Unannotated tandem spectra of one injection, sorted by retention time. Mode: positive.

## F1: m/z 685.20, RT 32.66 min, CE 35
#m/z | int
443.19 | 2
461.18 | 16
479.05 | 4
485.09 | 2
517.13 | 2
527.09 | 6
529.11 | 6
547.06 | 10
564.98 | 9
571.15 | 7
595.15 | 3
613.07 | 12
631.14 | 19
649.09 | 100
666.99 | 75

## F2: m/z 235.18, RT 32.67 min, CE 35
#m/z | int
86.09 | 100

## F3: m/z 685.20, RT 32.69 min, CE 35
#m/z | int
461.07 | 19
478.99 | 4
485.18 | 2
505.13 | 2
527.15 | 6
529.03 | 6
547.04 | 10
565.08 | 10
571.09 | 8
595.07 | 3
613.07 | 11
631.07 | 18
649.07 | 100
667.02 | 76

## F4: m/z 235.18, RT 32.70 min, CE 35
#m/z | int
86.07 | 100

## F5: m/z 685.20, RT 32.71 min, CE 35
#m/z | int
443.17 | 2
461.17 | 20
479.04 | 5
485.18 | 2
517.14 | 2
527.22 | 5
529.07 | 6
547.11 | 10
564.97 | 8
571.15 | 8
595.17 | 2
613.12 | 11
631.15 | 21
649.06 | 100
667.02 | 78

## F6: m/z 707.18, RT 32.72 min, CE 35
#m/z | int
483.18 | 3
501.18 | 8
513.26 | 7
525.18 | 3
531.17 | 8
543.25 | 3
555.23 | 3
573.19 | 2
587.24 | 12
603.26 | 3
609.21 | 4
617.29 | 3
621.18 | 2
627.23 | 31
645.19 | 87
653.26 | 3
663.21 | 42
671.14 | 21
689.20 | 100

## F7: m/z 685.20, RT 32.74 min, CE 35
#m/z | int
461.09 | 18
478.98 | 5
485.15 | 3
517.19 | 2
527.12 | 6
529.03 | 5
547.09 | 10
565.03 | 10
571.11 | 7
595.05 | 2
601.02 | 2
613.03 | 12
631.13 | 21
649.07 | 100
667.01 | 78

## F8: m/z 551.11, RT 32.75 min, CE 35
#m/z | int
303.10 | 100
345.09 | 3
533.15 | 3

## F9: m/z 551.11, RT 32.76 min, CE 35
#m/z | int
303.11 | 100
345.04 | 2
533.14 | 3

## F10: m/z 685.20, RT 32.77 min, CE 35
#m/z | int
461.07 | 17
479.03 | 5
485.07 | 3
527.08 | 6
529.08 | 7
547.12 | 11
565.10 | 9
571.20 | 6
595.16 | 3
600.95 | 2
613.15 | 13
631.11 | 19
649.06 | 100
667.01 | 71

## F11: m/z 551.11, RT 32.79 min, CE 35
#m/z | int
303.08 | 100
345.09 | 3
533.16 | 3

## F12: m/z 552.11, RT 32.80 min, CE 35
#m/z | int
303.12 | 64
304.10 | 100
346.18 | 3
534.05 | 5

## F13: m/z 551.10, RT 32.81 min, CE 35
#m/z | int
303.10 | 100
345.09 | 2
533.08 | 3

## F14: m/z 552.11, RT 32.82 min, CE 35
#m/z | int
303.16 | 69
304.13 | 100
346.10 | 3
534.08 | 5

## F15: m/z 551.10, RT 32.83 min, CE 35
#m/z | int
303.08 | 100
345.06 | 3
533.11 | 3

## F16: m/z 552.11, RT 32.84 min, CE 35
#m/z | int
303.09 | 61
304.09 | 100
346.15 | 3
534.09 | 5

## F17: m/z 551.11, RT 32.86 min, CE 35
#m/z | int
303.11 | 100
345.06 | 2
533.08 | 3

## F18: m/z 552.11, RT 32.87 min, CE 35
#m/z | int
303.08 | 61
304.08 | 100
346.10 | 3
534.12 | 5

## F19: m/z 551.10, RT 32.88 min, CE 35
#m/z | int
303.10 | 100
345.08 | 2
533.09 | 3

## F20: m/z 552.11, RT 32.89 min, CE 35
#m/z | int
303.16 | 71
304.14 | 100
346.11 | 3
534.08 | 5

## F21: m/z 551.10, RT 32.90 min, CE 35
#m/z | int
303.09 | 100
345.08 | 2
533.17 | 3

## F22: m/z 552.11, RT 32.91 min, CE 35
#m/z | int
303.15 | 69
304.12 | 100
346.09 | 3
534.06 | 5

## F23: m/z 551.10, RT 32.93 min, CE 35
#m/z | int
303.11 | 100
345.16 | 2
533.16 | 3

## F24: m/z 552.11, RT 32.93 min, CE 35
#m/z | int
303.16 | 71
304.12 | 100
346.15 | 3
534.07 | 6

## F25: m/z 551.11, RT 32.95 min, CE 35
#m/z | int
303.10 | 100
345.07 | 3
533.08 | 3

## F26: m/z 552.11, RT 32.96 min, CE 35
#m/z | int
303.17 | 69
304.14 | 100
346.19 | 3
534.05 | 5

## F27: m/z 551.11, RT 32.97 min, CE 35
#m/z | int
303.10 | 100
345.07 | 2
533.12 | 3

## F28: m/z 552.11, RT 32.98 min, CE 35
#m/z | int
303.15 | 71
304.11 | 100
346.13 | 3
534.03 | 5

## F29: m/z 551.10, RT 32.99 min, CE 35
#m/z | int
303.12 | 100
345.15 | 3
533.15 | 3

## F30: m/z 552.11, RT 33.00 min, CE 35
#m/z | int
303.14 | 69
304.13 | 100
346.12 | 3
534.15 | 6

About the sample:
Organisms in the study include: Glycyrrhiza glabra, Glycyrrhiza pallidiflora, Glycyrrhiza uralensis
MS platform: LTQ-FT (Thermo Fisher Scientific)
Sample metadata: tissue: leaf; organism: Glycyrrhiza uralensis; isolate: KDRI2022_SE34_GU0001
Dataset: Comparison of leaf metabolits among Glycyrrhiza species
